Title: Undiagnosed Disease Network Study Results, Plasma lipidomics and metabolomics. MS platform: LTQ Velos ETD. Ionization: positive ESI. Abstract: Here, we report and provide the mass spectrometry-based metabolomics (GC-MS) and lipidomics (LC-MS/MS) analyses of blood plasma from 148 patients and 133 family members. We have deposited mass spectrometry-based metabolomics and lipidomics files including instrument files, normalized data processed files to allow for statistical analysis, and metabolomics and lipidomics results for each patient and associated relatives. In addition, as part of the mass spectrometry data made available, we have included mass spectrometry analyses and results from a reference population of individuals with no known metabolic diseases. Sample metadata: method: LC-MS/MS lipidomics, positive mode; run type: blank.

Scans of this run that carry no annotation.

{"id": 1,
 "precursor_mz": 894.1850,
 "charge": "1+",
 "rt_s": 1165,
 "m_z": [757.0150, 845.1036, 858.5881, 859.2155, 861.1168, 877.0433],
 "I": [12, 44, 23, 100, 16, 53]}

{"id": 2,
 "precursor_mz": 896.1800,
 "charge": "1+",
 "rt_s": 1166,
 "m_z": [759.0914, 846.4672, 847.1667, 861.1093, 863.1129, 878.0756, 879.1572],
 "I": [8, 4, 33, 100, 15, 4, 45]}

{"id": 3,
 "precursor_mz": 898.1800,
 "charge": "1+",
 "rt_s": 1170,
 "m_z": [761.2241, 775.2817, 791.2786, 849.1772, 863.1473, 865.2097, 880.6048, 881.3087],
 "I": [8, 4, 6, 31, 100, 12, 13, 47]}

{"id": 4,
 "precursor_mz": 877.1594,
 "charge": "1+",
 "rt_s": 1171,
 "m_z": [99.9316, 133.0858, 139.0191, 139.8566, 155.0544, 201.7861, 212.1442, 229.9523, 234.9057, 249.9958, 262.7513, 306.1924, 400.9839, 404.2833, 453.4237, 460.9532, 464.7593, 653.1266, 659.6600, 788.8856, 818.7300, 852.4198],
 "I": [12, 19, 11, 11, 11, 10, 12, 10, 11, 9, 12, 11, 14, 12, 12, 13, 10, 14, 14, 100, 12, 11]}

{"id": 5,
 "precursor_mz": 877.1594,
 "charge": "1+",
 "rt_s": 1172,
 "m_z": [401.1031, 431.4447, 461.0207, 491.4150, 535.0995, 577.8264, 603.4887, 617.5540, 619.5063, 647.6075, 671.5038, 679.1943, 682.9899, 688.5224, 703.6716, 746.7897, 747.5696, 757.2167, 771.2108, 786.1031, 787.1203, 787.7892, 788.9381, 789.7841, 803.5728, 815.7747, 816.7194, 817.4879, 818.2341, 823.5258, 841.6502, 842.6707, 845.0795, 858.6730, 859.5316, 860.8685],
 "I": [9, 6, 9, 7, 7, 10, 7, 6, 6, 6, 7, 6, 7, 6, 6, 9, 15, 15, 80, 10, 51, 9, 35, 11, 8, 5, 12, 12, 7, 7, 9, 7, 23, 14, 100, 24]}

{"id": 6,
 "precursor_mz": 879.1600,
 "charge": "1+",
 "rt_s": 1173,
 "m_z": [311.3165, 461.1459, 519.4406, 603.6617, 605.5848, 625.4280, 635.5546, 649.5466, 679.6733, 685.3063, 691.6835, 707.7722, 721.8276, 731.3881, 749.6894, 771.0856, 772.2318, 773.2975, 779.4943, 788.0565, 789.1238, 789.9415, 791.1261, 793.3984, 803.7947, 805.7001, 818.9233, 819.7651, 820.8408, 821.7467, 844.5846, 847.3309, 849.7117, 860.8683, 861.5197, 862.4105],
 "I": [8, 9, 10, 12, 15, 10, 16, 9, 13, 11, 12, 10, 8, 8, 32, 12, 19, 86, 10, 12, 67, 16, 32, 12, 9, 8, 32, 16, 11, 9, 9, 29, 10, 48, 100, 26]}

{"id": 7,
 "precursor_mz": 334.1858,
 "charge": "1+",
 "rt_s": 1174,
 "m_z": [85.0868, 99.0836, 101.0842, 109.0704, 111.0581, 113.0174, 115.0863, 123.1281, 125.1615, 131.1161, 151.1949, 153.1328, 155.1465, 157.0718, 167.1495, 169.1731, 171.0920, 183.1813, 199.1756, 201.0362, 204.1814, 215.1068, 246.2502, 257.1869, 262.1656, 271.2520, 272.0622, 274.1057, 278.2184, 288.0609, 298.2245, 299.1383, 306.0652, 316.1494, 317.2193, 325.9713],
 "I": [5, 27, 34, 9, 9, 22, 23, 8, 5, 10, 6, 5, 10, 25, 12, 18, 34, 5, 6, 7, 10, 30, 5, 8, 7, 5, 8, 13, 5, 6, 9, 24, 9, 100, 99, 6]}

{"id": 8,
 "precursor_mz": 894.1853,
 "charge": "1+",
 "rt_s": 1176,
 "m_z": [771.1287, 787.0982, 845.0633, 859.2392, 861.2278, 875.6829, 877.0774],
 "I": [30, 51, 11, 19, 6, 10, 100]}

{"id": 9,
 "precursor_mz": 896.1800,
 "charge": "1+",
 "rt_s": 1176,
 "m_z": [773.2044, 788.2867, 789.1746, 847.1542, 861.1674, 863.2214, 877.7822, 879.0600, 879.9662],
 "I": [25, 10, 43, 14, 14, 7, 12, 100, 7]}

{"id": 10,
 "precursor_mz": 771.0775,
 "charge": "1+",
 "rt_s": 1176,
 "m_z": [147.0654, 149.0447, 167.0551, 221.0841, 225.0426, 239.0943, 281.0503, 285.0087, 299.0615, 341.0173, 344.9750, 400.9844, 460.9507, 475.0032, 534.9688, 594.9359, 608.9880],
 "I": [8, 67, 13, 26, 9, 10, 12, 5, 12, 4, 4, 7, 38, 5, 4, 100, 9]}

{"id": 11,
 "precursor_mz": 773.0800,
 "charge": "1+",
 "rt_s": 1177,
 "m_z": [147.0654, 149.0447, 150.0428, 151.0416, 167.0548, 221.0842, 223.0807, 225.0424, 239.0943, 281.0500, 282.0517, 299.0609, 300.0584, 400.9824, 402.9832, 460.9506, 461.9529, 462.9477, 477.0018, 594.9384, 595.9351, 596.9340, 610.9871, 614.9525],
 "I": [8, 81, 6, 10, 13, 28, 4, 10, 11, 9, 4, 12, 5, 5, 5, 22, 13, 27, 6, 21, 33, 100, 12, 4]}

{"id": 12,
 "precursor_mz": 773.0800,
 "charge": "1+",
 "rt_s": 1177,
 "m_z": [221.0370, 477.0339, 548.9747, 550.0613, 551.1006, 597.0317, 609.0386, 609.9855, 610.9947, 683.0057, 684.0824, 685.0350, 713.4188, 754.9276, 755.7368],
 "I": [9, 6, 11, 7, 28, 4, 5, 7, 27, 7, 17, 100, 5, 5, 8]}

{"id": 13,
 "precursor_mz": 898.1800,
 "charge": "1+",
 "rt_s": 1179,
 "m_z": [775.1113, 788.9565, 790.2607, 791.1569, 837.5616, 840.7704, 849.2461, 862.4221, 863.2114, 864.9993, 868.8508, 879.7127, 880.9745, 881.7275],
 "I": [38, 10, 13, 53, 4, 5, 6, 5, 9, 9, 4, 9, 100, 16]}

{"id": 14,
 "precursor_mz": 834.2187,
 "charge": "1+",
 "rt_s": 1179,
 "m_z": [149.0447, 223.0633, 225.0426, 266.9988, 281.0506, 285.0090, 299.0612, 341.0174, 355.0694, 359.0276, 371.1012, 429.0880],
 "I": [6, 32, 14, 8, 30, 29, 31, 20, 100, 22, 5, 8]}

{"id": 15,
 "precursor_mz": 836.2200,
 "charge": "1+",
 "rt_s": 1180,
 "m_z": [149.0444, 223.0632, 224.0632, 225.0441, 227.0385, 266.9986, 281.0508, 282.0501, 283.0487, 285.0090, 286.0099, 287.0060, 297.0782, 299.0611, 300.0625, 301.0593, 341.0156, 342.0178, 343.0146, 355.0694, 356.0700, 357.0673, 359.0282, 360.0283, 361.0272, 371.0999, 429.0877, 430.0917, 431.0890],
 "I": [13, 54, 10, 20, 6, 10, 41, 13, 11, 37, 16, 15, 4, 50, 13, 14, 20, 10, 15, 100, 55, 77, 22, 12, 14, 4, 6, 5, 10]}

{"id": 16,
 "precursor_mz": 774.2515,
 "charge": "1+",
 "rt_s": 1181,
 "m_z": [149.0451, 223.0634, 224.0638, 225.0424, 266.9976, 267.9980, 281.0504, 282.0507, 285.0089, 286.0094, 299.0616, 300.0627, 341.0171, 342.0183, 355.0696, 356.0701, 359.0273, 360.0277, 429.0858, 430.0878, 598.9321],
 "I": [16, 21, 7, 11, 8, 6, 18, 10, 44, 21, 20, 12, 25, 23, 100, 78, 27, 21, 5, 7, 5]}

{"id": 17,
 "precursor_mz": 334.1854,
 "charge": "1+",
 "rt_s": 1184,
 "m_z": [97.0546, 99.0951, 101.0602, 111.1259, 113.0651, 115.1162, 123.0632, 125.0467, 131.1123, 139.1701, 141.1170, 149.1058, 153.1488, 157.0712, 167.1641, 169.1679, 171.1699, 204.1498, 208.2562, 215.1577, 231.1518, 243.1941, 249.2657, 257.1516, 271.1404, 272.2515, 274.1427, 275.1070, 276.3176, 288.2551, 290.3185, 292.1913, 299.2664, 306.2633, 316.1462, 317.1738],
 "I": [22, 11, 16, 10, 27, 17, 14, 7, 7, 6, 6, 8, 8, 7, 11, 22, 24, 7, 4, 15, 4, 6, 7, 7, 7, 6, 12, 7, 12, 7, 8, 5, 28, 6, 76, 100]}

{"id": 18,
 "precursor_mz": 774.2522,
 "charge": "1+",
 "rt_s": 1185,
 "m_z": [149.0444, 223.0632, 225.0427, 266.9985, 281.0506, 285.0092, 299.0616, 341.0172, 355.0695, 359.0277, 371.0987, 429.0917],
 "I": [9, 14, 7, 7, 15, 29, 16, 24, 100, 28, 6, 11]}

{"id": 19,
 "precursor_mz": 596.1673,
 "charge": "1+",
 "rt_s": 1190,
 "m_z": [149.0448, 221.0842, 239.0947, 266.9989, 281.0507, 285.0092, 299.0613, 344.9759, 355.0695, 400.9842, 415.0359, 418.9948],
 "I": [14, 28, 12, 7, 16, 25, 17, 4, 100, 13, 10, 6]}

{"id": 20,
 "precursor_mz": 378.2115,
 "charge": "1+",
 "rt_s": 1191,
 "m_z": [97.1205, 101.1352, 109.0010, 115.0911, 121.1057, 123.1549, 125.1424, 131.1230, 133.1760, 137.1824, 139.1545, 142.1449, 155.0997, 157.1261, 159.2007, 195.0833, 204.1416, 231.1433, 235.1758, 248.2787, 289.2976, 290.3021, 301.2495, 311.1629, 315.2521, 318.1541, 319.2076, 320.2914, 332.2267, 334.3073, 336.3087, 342.3690, 343.2757, 359.4285, 360.3580, 361.2632],
 "I": [36, 25, 11, 40, 8, 24, 8, 6, 6, 8, 20, 14, 6, 50, 12, 10, 8, 6, 9, 22, 16, 11, 8, 9, 9, 52, 14, 10, 6, 9, 9, 9, 23, 29, 100, 84]}

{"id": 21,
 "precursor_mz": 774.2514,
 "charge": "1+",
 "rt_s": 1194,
 "m_z": [149.0449, 223.0634, 225.0425, 266.9992, 281.0505, 285.0092, 299.0615, 341.0176, 355.0695, 359.0279, 371.1010, 429.0883],
 "I": [9, 14, 8, 8, 22, 28, 21, 25, 100, 29, 6, 10]}

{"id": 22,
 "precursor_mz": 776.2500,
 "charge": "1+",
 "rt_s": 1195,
 "m_z": [149.0449, 221.0836, 223.0637, 224.0616, 225.0445, 266.9991, 267.9992, 281.0511, 282.0522, 283.0491, 285.0086, 286.0107, 287.0080, 289.1456, 299.0614, 300.0605, 301.0595, 341.0157, 342.0183, 343.0149, 355.0696, 356.0705, 357.0671, 359.0288, 360.0274, 361.0256, 371.1004, 429.0894, 431.0818],
 "I": [14, 6, 27, 5, 11, 11, 6, 31, 11, 22, 34, 15, 17, 4, 32, 13, 16, 23, 17, 21, 100, 61, 92, 25, 16, 27, 7, 6, 11]}

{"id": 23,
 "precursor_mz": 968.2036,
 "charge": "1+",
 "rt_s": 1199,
 "m_z": [837.6548, 845.2373, 861.2100, 919.4518, 933.3309, 949.8684, 950.9772],
 "I": [4, 40, 100, 4, 4, 8, 25]}

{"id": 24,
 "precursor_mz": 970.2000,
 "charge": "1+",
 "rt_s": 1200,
 "m_z": [219.2176, 397.1667, 553.3328, 639.5310, 640.6075, 650.4452, 679.2163, 686.3663, 688.4081, 728.6243, 740.7007, 754.8254, 757.6584, 772.5696, 782.3635, 797.2520, 801.6727, 817.0948, 819.6083, 840.6721, 846.4534, 880.7554, 882.0343, 884.0370, 896.3891, 908.7902, 909.7720, 910.8555, 912.0272, 925.6376, 927.6998, 928.9106, 934.7023, 938.8481, 951.7917, 952.6899],
 "I": [24, 22, 30, 29, 30, 26, 43, 23, 21, 40, 31, 26, 21, 20, 65, 32, 26, 22, 33, 35, 24, 27, 34, 27, 41, 25, 53, 40, 34, 38, 22, 28, 82, 47, 100, 75]}

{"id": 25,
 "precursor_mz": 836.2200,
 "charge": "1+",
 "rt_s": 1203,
 "m_z": [729.4265, 787.4453, 817.8333, 819.1788, 819.8641],
 "I": [10, 8, 8, 100, 6]}

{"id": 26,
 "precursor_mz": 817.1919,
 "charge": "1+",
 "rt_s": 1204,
 "m_z": [221.0816, 488.9382, 609.1319, 623.0696, 697.1277, 711.1560, 727.2039, 785.1534, 799.2096, 801.2625],
 "I": [5, 4, 5, 22, 27, 100, 42, 29, 32, 6]}

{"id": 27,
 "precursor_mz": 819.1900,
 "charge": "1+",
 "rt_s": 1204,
 "m_z": [221.1082, 491.2418, 623.1375, 624.2952, 625.0997, 698.1772, 699.1511, 711.2602, 712.2140, 713.1942, 727.0583, 728.2771, 729.2599, 786.5632, 787.2146, 801.1382, 801.8192, 803.3326],
 "I": [4, 5, 5, 8, 18, 6, 27, 10, 18, 100, 4, 8, 54, 6, 33, 39, 6, 5]}

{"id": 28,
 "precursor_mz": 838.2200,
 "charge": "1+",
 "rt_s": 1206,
 "m_z": [283.3258, 292.3602, 311.2838, 365.3752, 433.3892, 445.4165, 510.6186, 514.4409, 522.8954, 537.3391, 565.4102, 580.2873, 596.5471, 614.2674, 626.2880, 647.4700, 665.5478, 702.8323, 710.5208, 715.3203, 717.3834, 730.6397, 731.3765, 733.7260, 761.6757, 777.7949, 778.8013, 789.0598, 790.6714, 791.8078, 802.8911, 805.3453, 805.9722, 820.1429, 821.2811, 829.7928],
 "I": [13, 6, 4, 4, 4, 5, 5, 4, 7, 6, 8, 8, 6, 4, 4, 5, 5, 5, 4, 11, 7, 5, 14, 5, 8, 8, 7, 7, 7, 16, 5, 11, 4, 28, 100, 8]}

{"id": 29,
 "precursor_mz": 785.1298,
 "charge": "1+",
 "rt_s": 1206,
 "m_z": [123.0410, 133.0857, 147.0657, 149.0448, 167.0551, 184.0733, 207.0296, 221.0841, 225.0428, 239.0947, 281.0510, 285.0085, 299.0614, 309.2791, 341.0172, 344.9774, 355.0705, 359.0294, 400.9837, 418.9957, 450.0780, 460.9503, 475.0037, 534.9696, 608.9874],
 "I": [7, 7, 16, 100, 19, 38, 5, 65, 30, 30, 13, 9, 16, 15, 9, 6, 7, 9, 21, 13, 4, 9, 18, 80, 32]}

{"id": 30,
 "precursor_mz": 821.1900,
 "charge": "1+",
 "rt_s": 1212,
 "m_z": [309.2814, 342.0621, 397.3769, 461.3027, 465.4545, 475.4885, 489.1738, 505.2471, 519.2460, 521.4970, 549.2512, 577.3992, 627.1611, 633.3751, 635.4382, 647.3222, 689.4802, 691.4019, 701.1929, 705.3369, 711.5182, 714.3767, 715.1877, 717.7350, 731.2527, 732.8308, 733.4982, 760.7104, 761.5641, 762.6453, 763.6716, 777.6466, 789.2546, 802.7074, 803.5100, 804.6715],
 "I": [12, 8, 9, 10, 9, 9, 9, 12, 8, 10, 13, 10, 13, 14, 13, 8, 11, 29, 12, 12, 10, 14, 47, 12, 32, 9, 13, 17, 17, 11, 16, 12, 31, 32, 100, 23]}

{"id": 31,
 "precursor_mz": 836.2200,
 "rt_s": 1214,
 "m_z": [309.3181, 311.3091, 355.1990, 356.1064, 371.1223, 373.1068, 504.1110, 505.2108, 590.4057, 635.6053, 664.5543, 705.4442, 706.5585, 713.3292, 714.7536, 722.6347, 728.3763, 729.0431, 735.7169, 747.6693, 750.8234, 751.6288, 775.8845, 776.7225, 777.6678, 778.7778, 787.1912, 800.5694, 801.6185, 803.2803, 815.8427, 817.8414, 818.7256, 819.4585, 820.5679, 827.8877],
 "I": [10, 8, 10, 14, 9, 14, 9, 9, 11, 10, 13, 10, 23, 11, 10, 8, 9, 12, 12, 13, 17, 14, 14, 36, 10, 14, 13, 12, 9, 16, 11, 45, 100, 67, 9, 15]}

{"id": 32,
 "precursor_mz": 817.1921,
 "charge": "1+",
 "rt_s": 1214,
 "m_z": [137.0991, 169.2009, 181.0858, 184.0740, 270.3289, 309.9667, 313.7131, 376.8344, 420.4803, 421.9191, 594.9512, 606.9910, 728.9217, 738.6371, 798.5836],
 "I": [24, 22, 31, 40, 27, 24, 27, 25, 26, 26, 27, 26, 78, 25, 100]}

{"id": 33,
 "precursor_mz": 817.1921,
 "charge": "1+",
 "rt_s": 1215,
 "m_z": [397.1935, 441.3871, 443.3690, 455.3689, 459.2595, 517.3515, 545.4052, 557.4605, 559.5614, 575.5437, 594.9905, 623.1566, 645.4751, 657.6978, 685.6771, 686.7251, 687.4150, 696.3882, 697.1182, 711.1789, 727.3069, 729.1184, 729.7523, 732.4545, 743.4442, 756.8312, 757.6292, 758.7495, 759.5795, 772.7805, 781.1439, 781.7729, 785.3574, 798.7516, 799.6715, 800.6786],
 "I": [9, 20, 13, 10, 10, 12, 9, 11, 10, 10, 15, 17, 15, 10, 16, 16, 47, 10, 18, 47, 29, 16, 12, 15, 10, 18, 56, 10, 19, 11, 12, 14, 28, 45, 100, 15]}

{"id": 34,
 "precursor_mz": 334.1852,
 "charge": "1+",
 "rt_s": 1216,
 "m_z": [95.0953, 99.1277, 101.1279, 111.1190, 113.0616, 115.1377, 123.1440, 125.1542, 129.0251, 131.0974, 141.1458, 149.1418, 155.1518, 157.1381, 165.1347, 167.1214, 171.1376, 181.0215, 183.1635, 185.1251, 187.1497, 215.2231, 234.2473, 241.2051, 250.0110, 257.2858, 271.1083, 274.2439, 275.0769, 278.1971, 288.1554, 289.2768, 298.1535, 299.1974, 316.2603, 317.2354],
 "I": [9, 18, 17, 11, 14, 26, 13, 9, 5, 11, 12, 10, 6, 21, 7, 8, 21, 7, 6, 7, 11, 17, 6, 8, 6, 7, 12, 9, 6, 7, 6, 7, 15, 24, 76, 100]}

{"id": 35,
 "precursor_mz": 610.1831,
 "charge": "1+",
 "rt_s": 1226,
 "m_z": [149.0450, 221.0846, 239.0950, 266.9992, 281.0511, 285.0096, 299.0618, 344.9767, 355.0700, 400.9849, 415.0368, 418.9955],
 "I": [16, 29, 12, 6, 17, 24, 17, 4, 100, 14, 11, 6]}

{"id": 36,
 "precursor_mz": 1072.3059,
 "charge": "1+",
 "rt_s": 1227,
 "m_z": [267.0347, 281.0168, 282.1774, 299.1689, 325.0130, 341.0566, 342.1085, 355.0927, 356.0289, 369.2267, 371.1417, 372.2332, 429.0739, 430.0823, 445.1586, 446.1443, 503.1635, 504.1081, 519.1996, 520.2839, 577.0761, 578.1479, 611.2581, 799.3043, 816.1843, 1022.3582, 1036.7421, 1037.7490, 1038.4023],
 "I": [5, 20, 7, 5, 7, 17, 8, 66, 42, 6, 24, 11, 59, 38, 19, 9, 25, 37, 7, 8, 9, 14, 4, 7, 4, 4, 19, 40, 100]}

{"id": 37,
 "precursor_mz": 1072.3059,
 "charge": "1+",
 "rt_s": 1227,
 "m_z": [250.9435, 267.1229, 269.0476, 281.0838, 285.0472, 299.0487, 340.9619, 355.0515, 358.9580, 371.0156, 429.2054, 445.0934, 503.0982, 519.1967, 577.1871, 813.4273, 1011.9284, 1012.8848, 1036.2749, 1037.3127],
 "I": [5, 6, 7, 21, 6, 7, 11, 80, 6, 18, 62, 16, 55, 7, 19, 4, 5, 6, 23, 100]}

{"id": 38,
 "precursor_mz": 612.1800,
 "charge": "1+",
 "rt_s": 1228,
 "m_z": [149.0447, 151.0412, 167.0551, 221.0840, 222.0843, 223.0804, 239.0945, 240.0952, 241.0912, 266.9987, 268.9957, 281.0504, 282.0511, 283.0478, 285.0090, 286.0092, 287.0061, 299.0612, 300.0621, 301.0585, 355.0694, 356.0702, 357.0672, 400.9832, 401.9840, 402.9822, 415.0358, 416.0364, 417.0342, 420.9919, 491.0525],
 "I": [28, 5, 5, 39, 13, 13, 16, 5, 6, 7, 5, 16, 7, 10, 27, 13, 17, 17, 9, 13, 76, 58, 100, 7, 8, 17, 4, 6, 12, 8, 4]}

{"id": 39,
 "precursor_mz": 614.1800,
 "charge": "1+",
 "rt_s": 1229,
 "m_z": [149.0447, 151.0413, 221.0840, 222.0844, 223.0806, 224.0828, 239.0946, 240.0952, 241.0910, 268.9956, 281.0504, 282.0507, 283.0478, 284.0472, 285.0092, 286.0099, 287.0064, 288.0065, 289.0036, 299.0610, 300.0621, 301.0579, 302.0599, 346.9727, 355.0693, 356.0700, 357.0673, 358.0672, 359.0650, 402.9819, 403.9814, 404.9798, 417.0339, 418.0335, 419.0317, 420.9917],
 "I": [24, 12, 24, 14, 23, 6, 10, 7, 11, 7, 8, 7, 16, 5, 13, 12, 24, 8, 5, 7, 7, 17, 7, 4, 23, 38, 100, 56, 54, 12, 8, 11, 9, 7, 8, 5]}

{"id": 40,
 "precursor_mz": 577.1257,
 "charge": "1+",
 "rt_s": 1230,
 "m_z": [147.0655, 149.0447, 167.0551, 221.0841, 225.0430, 239.0945, 266.9971, 270.2418, 281.0503, 285.0092, 299.0612, 326.9638, 344.9758, 354.3355, 355.0698, 400.9840, 415.0363, 418.9948],
 "I": [12, 78, 14, 100, 11, 47, 7, 6, 49, 42, 46, 10, 24, 5, 63, 66, 24, 32]}
